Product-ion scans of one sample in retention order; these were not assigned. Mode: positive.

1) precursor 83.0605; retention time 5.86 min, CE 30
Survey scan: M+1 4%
56.0500,2.0%; 83.0605,100.0%

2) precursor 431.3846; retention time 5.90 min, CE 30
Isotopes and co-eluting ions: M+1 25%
65.9033,53.2%; 71.0203,41.7%; 158.9084,40.0%; 198.8447,100.0%; 213.8780,49.4%; 233.9209,40.1%; 254.8995,43.8%; 322.0037,42.9%

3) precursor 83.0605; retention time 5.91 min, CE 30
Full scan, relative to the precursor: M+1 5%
56.0498,2.1%; 83.0605,100.0%

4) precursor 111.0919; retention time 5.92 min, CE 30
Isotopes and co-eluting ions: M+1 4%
70.0654,20.0%; 111.0920,100.0%

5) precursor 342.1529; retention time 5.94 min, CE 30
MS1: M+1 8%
103.0490,4.8%; 166.0728,100.0%; 298.1160,6.7%; 307.8679,4.3%

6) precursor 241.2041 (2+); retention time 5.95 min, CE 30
58.0655,100.0%; 81.0701,11.4%; 84.0810,7.1%; 95.0858,2.3%; 123.1172,30.0%; 140.1436,7.2%; 241.2043,62.1%; 342.2648,54.8%; 343.2669,6.3%

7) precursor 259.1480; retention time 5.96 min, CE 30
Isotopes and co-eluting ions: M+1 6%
51.0013,81.8%; 52.0075,100.0%; 69.0816,76.2%; 85.0397,89.4%; 99.8841,85.2%; 173.1781,77.5%

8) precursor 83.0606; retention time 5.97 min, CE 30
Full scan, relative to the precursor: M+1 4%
56.0499,2.1%; 83.0606,100.0%

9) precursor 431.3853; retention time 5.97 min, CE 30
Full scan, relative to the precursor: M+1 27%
132.9873,9.4%; 158.0812,17.1%; 173.1322,9.4%; 197.0631,52.8%; 304.1840,14.7%; 338.2566,18.7%; 413.2898,100.0%

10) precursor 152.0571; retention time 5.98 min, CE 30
56.0691,1.2%; 110.9081,1.1%; 134.0975,1.6%; 152.0573,100.0%

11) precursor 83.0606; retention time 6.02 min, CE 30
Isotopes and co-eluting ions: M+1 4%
56.0499,2.1%; 83.0605,100.0%

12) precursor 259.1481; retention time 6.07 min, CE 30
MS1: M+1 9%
67.0544,72.9%; 94.0482,70.5%; 97.0281,64.4%; 177.0538,83.0%; 199.9755,69.8%; 223.0613,97.2%; 241.0713,100.0%

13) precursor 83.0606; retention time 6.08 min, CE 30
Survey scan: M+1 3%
56.0499,2.2%; 83.0606,100.0%

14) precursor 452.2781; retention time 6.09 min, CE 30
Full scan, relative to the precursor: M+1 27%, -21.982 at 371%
113.0651,0.9%; 114.1259,0.7%; 184.0741,0.8%; 257.1694,0.7%; 377.2447,0.8%; 452.2783,100.0%

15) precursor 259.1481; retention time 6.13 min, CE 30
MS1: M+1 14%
59.9505,38.1%; 97.0283,56.4%; 103.0198,37.9%; 169.0497,59.6%; 177.0553,49.2%; 179.8398,41.2%; 181.0504,53.1%; 223.0600,82.5%; 232.2352,40.2%; 241.0709,100.0%

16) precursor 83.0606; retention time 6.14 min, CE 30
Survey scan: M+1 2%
56.0499,2.0%; 83.0605,100.0%

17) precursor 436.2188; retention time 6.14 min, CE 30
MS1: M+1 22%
73.4992,13.4%; 98.4794,15.9%; 181.0866,27.0%; 197.3737,42.6%; 197.3934,28.8%; 211.0976,100.0%; 304.1788,16.8%

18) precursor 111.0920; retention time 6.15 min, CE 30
70.0654,21.8%; 111.0920,100.0%

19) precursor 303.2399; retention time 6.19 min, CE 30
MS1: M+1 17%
59.0608,100.0%; 65.5629,2.5%; 65.7374,2.4%; 75.1653,2.3%; 96.5354,2.6%; 230.9306,2.3%; 235.7242,2.7%

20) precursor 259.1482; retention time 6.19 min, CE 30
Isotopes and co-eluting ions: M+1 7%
96.0839,90.6%; 108.9142,100.0%; 220.9407,89.6%

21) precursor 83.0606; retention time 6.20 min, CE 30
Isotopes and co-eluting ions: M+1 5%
56.0499,2.3%; 83.0606,100.0%

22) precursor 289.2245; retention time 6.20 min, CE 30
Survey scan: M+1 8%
85.0064,6.5%; 86.0966,100.0%; 153.8673,6.3%; 173.1637,6.9%; 243.8509,6.7%; 245.1879,61.1%; 283.8552,6.6%

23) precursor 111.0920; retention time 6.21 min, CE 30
70.0654,20.8%; 111.0920,100.0%

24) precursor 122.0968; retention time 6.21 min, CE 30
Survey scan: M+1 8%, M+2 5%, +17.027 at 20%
79.0546,1.4%; 122.0968,100.0%

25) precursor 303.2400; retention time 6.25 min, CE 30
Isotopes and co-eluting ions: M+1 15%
59.0608,100.0%; 102.9596,4.9%; 107.1828,4.7%; 180.1025,19.2%; 188.5162,5.0%

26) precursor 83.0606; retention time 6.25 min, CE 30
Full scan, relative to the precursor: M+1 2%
56.0499,1.9%; 83.0606,100.0%

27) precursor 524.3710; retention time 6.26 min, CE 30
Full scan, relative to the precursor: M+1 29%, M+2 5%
59.0607,100.0%

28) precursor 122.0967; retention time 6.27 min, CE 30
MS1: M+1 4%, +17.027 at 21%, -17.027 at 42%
79.0544,1.1%; 122.0968,100.0%

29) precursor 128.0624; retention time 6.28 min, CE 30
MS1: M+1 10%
61.6777,1.2%; 70.1411,1.3%; 116.6109,1.1%; 128.0624,100.0%

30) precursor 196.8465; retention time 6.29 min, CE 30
155.0855,100.0%; 169.1017,66.8%; 182.1092,54.0%

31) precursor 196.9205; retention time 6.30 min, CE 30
155.0862,100.0%; 169.1016,66.8%; 182.1086,51.3%

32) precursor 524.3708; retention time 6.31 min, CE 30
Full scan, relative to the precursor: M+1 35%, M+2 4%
59.0608,100.0%

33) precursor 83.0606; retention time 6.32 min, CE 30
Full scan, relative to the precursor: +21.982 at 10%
56.0499,2.0%; 83.0606,100.0%

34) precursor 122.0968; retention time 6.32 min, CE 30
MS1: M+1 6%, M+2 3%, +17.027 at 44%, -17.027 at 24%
79.0545,1.1%; 122.0968,100.0%

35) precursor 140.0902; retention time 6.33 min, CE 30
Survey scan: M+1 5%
97.0842,7.4%; 113.0792,2.5%; 140.0901,100.0%

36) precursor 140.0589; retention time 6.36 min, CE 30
95.0686,6.9%; 97.0842,100.0%; 113.0792,29.5%

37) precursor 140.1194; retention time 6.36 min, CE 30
97.0843,100.0%; 109.0510,7.0%; 113.0792,32.0%; 140.1157,12.6%

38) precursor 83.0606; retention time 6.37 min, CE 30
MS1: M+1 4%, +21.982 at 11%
56.0499,2.1%; 83.0606,100.0%

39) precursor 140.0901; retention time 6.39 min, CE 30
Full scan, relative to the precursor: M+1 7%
97.0842,7.9%; 113.0794,2.6%; 140.0901,100.0%

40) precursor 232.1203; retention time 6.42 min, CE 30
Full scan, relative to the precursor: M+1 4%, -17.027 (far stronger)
126.0432,9.5%; 141.0009,30.3%; 142.0039,49.7%; 158.0274,69.3%; 159.0314,75.4%; 187.1448,9.2%; 214.1200,10.0%; 215.0927,100.0%

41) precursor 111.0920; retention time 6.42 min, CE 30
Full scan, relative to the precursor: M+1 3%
70.0653,22.7%; 111.0920,100.0%

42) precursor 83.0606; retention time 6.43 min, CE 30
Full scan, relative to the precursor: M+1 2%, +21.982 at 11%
56.0499,2.0%; 83.0606,100.0%

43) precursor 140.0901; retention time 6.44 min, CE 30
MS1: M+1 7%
97.0842,7.7%; 113.0791,2.2%; 140.0901,100.0%

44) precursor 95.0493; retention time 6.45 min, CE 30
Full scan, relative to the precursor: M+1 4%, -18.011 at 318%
67.0544,13.1%; 95.0495,100.0%

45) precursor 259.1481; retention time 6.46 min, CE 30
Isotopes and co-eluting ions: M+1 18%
64.9828,57.2%; 146.0278,100.0%; 155.0296,61.8%

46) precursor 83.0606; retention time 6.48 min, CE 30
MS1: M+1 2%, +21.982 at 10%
56.0500,1.7%; 83.0606,100.0%

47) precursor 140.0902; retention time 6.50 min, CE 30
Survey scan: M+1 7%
97.0842,6.8%; 113.0794,2.2%; 140.0901,100.0%

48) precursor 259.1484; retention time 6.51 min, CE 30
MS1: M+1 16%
50.0547,19.8%; 132.8681,20.0%; 197.2119,100.0%; 197.2305,23.6%; 235.9231,29.3%

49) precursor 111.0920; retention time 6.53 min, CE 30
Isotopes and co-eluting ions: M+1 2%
70.0653,22.3%; 111.0919,100.0%

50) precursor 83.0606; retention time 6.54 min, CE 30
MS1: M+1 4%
56.0499,2.0%; 83.0606,100.0%

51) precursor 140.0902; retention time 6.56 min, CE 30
97.0842,8.2%; 112.0951,0.7%; 113.0792,2.7%; 116.9720,0.8%; 140.0902,100.0%

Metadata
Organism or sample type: Homo sapiens
Mass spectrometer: Thermo Q Exactive Plus Orbitrap
Method: HILIC, positive mode
Time: time point 7
Material: jejunum lumen supernatant
Sample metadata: factor: Time point 7
Dataset: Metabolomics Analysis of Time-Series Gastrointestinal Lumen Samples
